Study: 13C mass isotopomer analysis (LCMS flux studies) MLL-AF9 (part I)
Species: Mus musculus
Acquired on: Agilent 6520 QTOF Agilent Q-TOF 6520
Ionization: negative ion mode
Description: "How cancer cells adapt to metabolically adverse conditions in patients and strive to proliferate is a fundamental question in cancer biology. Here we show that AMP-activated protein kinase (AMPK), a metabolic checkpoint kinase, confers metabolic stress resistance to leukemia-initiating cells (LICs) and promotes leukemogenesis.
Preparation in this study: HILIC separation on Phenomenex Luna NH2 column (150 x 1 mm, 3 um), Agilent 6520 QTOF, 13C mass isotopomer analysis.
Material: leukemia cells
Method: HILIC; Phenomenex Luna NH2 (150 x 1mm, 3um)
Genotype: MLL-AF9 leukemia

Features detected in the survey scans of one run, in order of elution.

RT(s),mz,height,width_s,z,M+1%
1046,435.199,1.5e3,10,2,39
1046,261.057,1.3e3,69,-,-
1046,499.277,1.2e3,9,-,-
1047,871.404,1.8e3,8,1,39
1047,521.111,1.6e3,56,-,-
1047,531.282,1.3e3,35,-,-
1048,152.985,2.9e3,9,-,-
1048,502.252,1.3e3,31,-,-
1049,327.032,1.8e3,51,-,-
1051,129.018,3.9e3,10,1,15
1051,260.919,3.7e3,38,-,-
1051,479.296,1.8e3,11,-,-
1051,235.180,1.4e3,116,-,-
1051,330.077,1.4e3,12,-,-
1051,471.256,1.4e3,32,-,-
1052,288.066,1.4e3,33,-,-
1052,318.077,1.3e3,25,-,-
1052,460.228,1.3e3,66,-,-
1052,248.044,1.3e3,112,-,-
1053,513.293,2.4e3,40,-,-
1053,271.156,2.0e3,44,-,-
1053,184.984,1.6e3,9,-,-
1053,317.096,1.5e3,32,-,-
1053,148.862,1.3e3,57,-,-
1053,214.914,1.3e3,25,-,-
1053,390.127,1.2e3,13,-,-
1054,613.303,2.3e3,9,1,44
1054,313.908,1.4e3,49,-,-
1055,175.042,4.1e3,169,-,-
1055,389.121,1.7e3,33,-,-
1056,162.838,2.3e3,107,-,-
1056,437.290,1.6e3,18,-,-
1057,470.255,4.3e3,239,-,-
1057,304.062,1.3e3,35,-,-
1058,329.092,2.0e3,65,-,-
1058,115.076,1.5e3,111,-,-
1059,332.915,3.7e3,78,-,-
1059,401.018,2.9e3,6,-,-
1059,288.069,1.4e3,7,-,-
1060,489.273,2.2e3,20,-,-
1060,192.959,1.3e3,6,-,-
1061,386.013,1.5e3,8,-,-
1062,344.031,1.6e3,64,-,-
1062,288.065,1.4e3,14,-,-
1062,513.897,1.4e3,9,-,-
1063,475.941,2.6e3,9,1,22
1063,360.143,1.4e3,49,-,-
1064,249.035,3.9e3,217,-,-
1064,388.130,2.4e3,133,-,-
1064,336.900,1.9e3,10,-,-
1064,439.964,1.8e3,11,-,-
1065,170.995,4.4e3,8,-,-
1065,515.283,2.5e3,228,-,-
1065,246.966,1.3e3,10,-,-
1065,78.959,1.3e3,9,-,-
1066,664.322,1.4e3,95,-,-
1067,440.128,2.2e3,10,-,-
1067,805.989,1.3e3,12,-,-
1068,276.930,3.5e3,34,-,-
1068,59.014,1.6e3,37,-,-
1068,399.051,1.2e3,50,1,39
1069,148.864,1.3e3,18,-,-
1070,719.054,3.1e3,10,2,86
1070,472.248,2.8e3,45,1,29
1070,718.805,2.7e3,9,2,118
1070,502.254,1.3e3,111,-,-
1071,958.742,1.7e3,11,3,164
1071,531.284,1.5e3,40,-,-
1072,390.128,1.4e3,43,-,-
1072,959.738,1.2e3,7,-,-
1074,959.415,1.8e3,10,1,23
1074,498.908,1.3e3,11,-,-
1074,431.175,1.3e3,18,-,-
1075,514.883,3.9e3,8,1,24
1075,476.926,2.6e3,10,-,-
1075,424.977,1.9e3,11,-,-
1076,406.004,2.5e3,10,-,-
1076,323.029,2.4e3,10,-,-
1076,501.265,2.0e3,42,-,-
1076,480.969,1.8e3,10,-,-
1076,478.917,1.5e3,12,-,-
1077,157.122,2.2e3,179,-,-
1077,384.984,1.3e3,11,-,-
1077,504.999,1.3e3,11,-,-
1078,158.925,3.2e3,12,-,-
1078,830.022,1.4e3,8,-,-
1079,448.003,5.9e3,12,1,20
1079,521.935,4.7e3,12,1,21
1079,485.978,3.0e3,12,-,-
1079,541.935,1.6e3,13,-,-
1079,389.118,1.4e3,7,-,-
1079,136.891,1.3e3,36,-,-
1080,483.977,5.0e3,11,-,-
1080,853.050,4.0e3,8,1,28
1080,611.842,3.4e3,12,1,23
1080,891.004,3.4e3,7,1,29
1080,347.077,2.1e3,9,-,-
1080,430.034,1.8e3,12,-,-
1080,595.867,1.6e3,13,-,-
1080,561.952,1.6e3,10,-,-
